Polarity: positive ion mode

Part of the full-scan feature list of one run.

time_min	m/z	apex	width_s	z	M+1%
4.42	801.183	2.6e1	4	-	-
4.42	678.588	1.8e1	3	-	-
4.42	657.170	1.7e1	3	-	-
4.42	558.038	1.0e1	6	-	-
4.43	115.970	1.1e1	6	-	-
4.45	171.993	1.2e1	14	-	-
4.45	580.192	1.1e1	4	-	-
4.47	468.240	3.7e1	3	-	-
4.47	804.426	1.4e1	4	-	-
4.47	110.018	1.4e1	12	-	-
4.47	112.018	2.1e1	10	-	-
4.47	117.934	9.1e0	4	-	-
4.49	141.960	4.2e1	23	-	-
4.49	496.227	2.2e1	2	-	-
4.49	736.745	1.6e1	3	-	-
4.49	771.198	1.1e1	4	-	-
4.49	209.087	9.1e0	4	-	-
4.50	112.959	1.2e1	14	-	-
4.51	374.229	2.9e1	3	-	-
4.52	111.983	2.1e1	11	-	-
4.52	285.173	1.6e1	3	-	-
4.52	114.972	1.1e1	2	-	-
4.52	184.985	8.9e0	5	-	-
4.53	715.134	3.7e1	5	-	-
4.53	682.147	3.4e1	2	-	-
4.53	117.962	9.6e0	6	-	-
4.54	139.989	1.3e1	6	-	-
4.56	547.318	9.0e0	4	-	-
4.57	114.969	1.6e1	5	-	-
4.57	171.996	1.4e1	9	-	-
4.57	145.932	1.0e1	4	-	-
4.58	757.201	2.1e1	3	-	-
4.58	496.216	1.9e1	4	-	-
4.58	139.024	9.1e0	9	-	-
4.59	111.019	4.1e1	70	-	-
4.62	649.279	3.0e1	2	-	-
4.62	112.014	2.0e1	10	-	-
4.64	669.169	3.5e1	3	-	-
4.66	137.063	2.3e1	3	-	-
4.67	186.957	3.7e1	4	-	-
4.67	609.193	2.8e1	4	-	-
4.68	707.219	2.1e1	4	-	-
4.68	305.983	2.0e1	2	-	-
4.69	303.052	3.7e1	2	-	-
4.69	375.013	2.4e1	3	-	-
4.69	625.186	2.3e1	4	-	-
4.69	148.045	1.6e1	3	-	-
4.69	157.997	9.1e0	3	-	-
4.71	577.156	2.6e1	4	-	-
4.71	485.101	1.4e1	3	-	-
4.71	100.508	1.3e1	12	-	-
4.74	141.962	3.3e1	5	-	-
4.74	831.218	2.2e1	3	-	-
4.74	114.971	1.1e1	13	-	-
4.76	171.994	1.8e1	11	-	-
4.76	626.172	8.1e0	5	-	-
4.79	145.934	1.3e1	9	-	-
4.79	159.966	1.3e1	12	-	-
4.80	577.163	2.1e1	6	-	-
4.80	112.018	1.7e1	7	-	-
4.80	110.018	1.5e1	9	-	-
4.80	131.964	8.1e0	3	-	-
4.81	117.936	9.1e0	4	-	-
4.81	126.959	8.1e0	3	-	-
4.82	595.161	2.2e1	6	-	-
4.82	169.982	1.3e1	3	-	-
4.83	758.023	1.3e1	4	-	-
4.84	165.058	3.3e1	2	-	-
4.85	678.093	3.2e1	4	-	-
4.85	428.077	2.8e1	4	-	-
4.85	1626.349	1.8e1	3	-	-
4.85	944.115	9.1e0	4	-	-
4.86	840.133	2.5e1	3	-	-
4.86	1541.419	2.0e1	5	-	-
4.86	1566.366	2.0e1	3	-	-
4.86	1210.255	1.2e1	3	-	-
4.87	813.182	2.7e1	3	-	-
4.88	770.206	4.3e1	4	-	-
4.88	797.668	3.7e1	3	2	119
4.88	824.631	2.7e1	4	-	-
4.88	433.116	1.5e1	3	-	-
4.89	413.069	3.8e1	3	-	-
4.89	405.083	1.2e1	4	-	-
4.89	819.212	1.1e1	4	-	-
4.89	786.204	1.0e1	5	-	-
4.90	141.958	3.2e1	12	-	-
4.90	625.176	1.7e1	5	-	-
4.90	159.963	1.4e1	5	-	-
4.90	154.996	1.0e1	5	-	-
4.90	677.180	3.0e1	3	-	-
4.90	595.172	2.2e1	6	-	-
4.90	577.161	2.1e1	4	-	-
4.91	509.126	4.1e1	3	-	-
4.91	186.956	3.2e1	5	-	-
4.91	569.200	9.1e0	3	-	-
4.92	169.978	1.3e1	5	-	-
4.92	139.987	1.0e1	4	-	-
4.93	115.967	1.8e1	6	-	-
4.94	158.003	1.1e1	10	-	-
4.96	567.170	1.6e1	3	-	-
